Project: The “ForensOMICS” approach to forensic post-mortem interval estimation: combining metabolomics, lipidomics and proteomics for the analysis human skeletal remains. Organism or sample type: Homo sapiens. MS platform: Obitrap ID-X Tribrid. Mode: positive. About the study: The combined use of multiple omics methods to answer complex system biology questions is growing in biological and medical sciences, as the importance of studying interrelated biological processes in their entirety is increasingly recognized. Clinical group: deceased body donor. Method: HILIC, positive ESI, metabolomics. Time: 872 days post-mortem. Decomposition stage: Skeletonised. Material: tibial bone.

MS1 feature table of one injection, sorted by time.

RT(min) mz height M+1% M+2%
2.82 422.301 4.8e4 - -
2.82 332.330 4.7e4 - -
2.82 424.363 4.7e4 - -
2.83 291.206 3.6e5 - -
2.83 173.128 2.7e5 - -
2.83 173.462 1.8e5 - -
2.83 376.248 1.4e5 - -
2.83 410.170 1.3e5 - -
2.83 553.724 9.7e4 - -
2.83 467.347 8.6e4 - -
2.83 121.966 7.1e4 - -
2.84 337.248 1.4e5 - -
2.84 371.254 7.6e4 - -
2.85 417.295 3.6e5 28 -
2.85 710.948 1.8e5 - -
2.85 327.263 1.6e5 - -
2.85 487.974 1.0e5 77 -
2.85 399.285 8.6e4 - -
2.85 147.047 7.8e4 - -
2.85 865.594 5.6e4 - -
2.85 441.233 5.0e4 - -
2.85 553.298 4.6e4 - -
2.86 381.274 2.2e5 - -
2.86 507.244 1.4e5 - -
2.86 479.977 1.3e5 - -
2.86 278.185 8.1e4 - -
2.86 251.184 7.7e4 - -
2.86 341.243 7.5e4 - -
2.86 380.243 7.1e4 - -
2.86 326.251 6.3e4 - -
2.86 536.402 5.7e4 - -
2.87 228.134 1.2e5 - -
2.87 138.055 1.1e5 - -
2.87 152.106 5.7e4 - -
2.88 508.993 4.2e5 52 -
2.88 325.248 3.0e5 - -
2.88 204.122 2.8e5 - -
2.88 563.401 2.0e5 - -
2.88 262.179 1.9e5 - -
2.88 253.190 1.8e5 - -
2.88 287.232 1.6e5 - -
2.88 258.206 1.4e5 - -
2.88 371.290 1.3e5 - -
2.88 317.287 1.1e5 - -
2.88 305.156 6.3e4 - -
2.88 383.290 6.0e4 - -
2.88 594.945 5.6e4 - -
2.88 532.333 5.3e4 - -
2.88 184.107 5.1e4 - -
2.88 486.378 5.0e4 - -
2.88 323.204 4.3e4 - -
2.89 500.357 4.6e5 - -
2.89 549.916 3.8e5 46 -
2.89 173.459 3.7e5 - -
2.89 734.017 3.3e5 - -
2.89 564.357 3.1e5 - -
2.89 748.535 3.0e5 - -
2.89 814.072 2.9e5 - -
2.89 494.811 2.7e5 - -
2.89 608.384 2.4e5 29 -
2.89 835.583 2.4e5 - -
2.89 386.290 2.3e5 - -
2.89 948.717 1.9e5 - -
2.89 712.506 1.8e5 - -
2.89 592.752 1.8e5 - -
2.89 534.051 1.7e5 - -
2.89 577.742 1.5e5 - -
2.89 172.096 1.4e5 - -
2.89 756.532 1.4e5 - -
2.89 788.607 1.3e5 - -
2.89 684.560 1.3e5 - -
2.89 477.309 1.3e5 - -
2.89 771.049 1.2e5 - -
2.89 964.711 1.2e5 - -
2.89 636.778 1.2e5 - -
2.89 276.180 1.1e5 - -
2.89 210.112 1.1e5 - -
2.89 483.342 1.1e5 - -
2.89 583.074 1.0e5 - -
2.89 430.315 1.0e5 - -
2.89 521.334 1.0e5 - -
2.89 289.190 9.9e4 - -
2.89 453.784 9.6e4 - -
2.89 380.279 9.5e4 - -
2.89 524.373 8.9e4 - -
2.89 248.102 8.6e4 - -
2.89 425.300 8.3e4 - -
2.89 114.055 8.0e4 - -
2.89 651.119 7.5e4 - -
2.89 184.985 7.4e4 - -
2.89 622.439 7.3e4 - -
2.89 663.452 6.9e4 - -
2.89 423.274 6.9e4 - -
2.89 467.802 6.5e4 - -
2.89 773.615 6.2e4 - -
2.89 784.487 5.9e4 - -
2.89 512.414 5.7e4 - -
2.89 351.236 5.0e4 - -
2.89 335.232 4.9e4 - -
2.90 300.252 2.7e5 - -
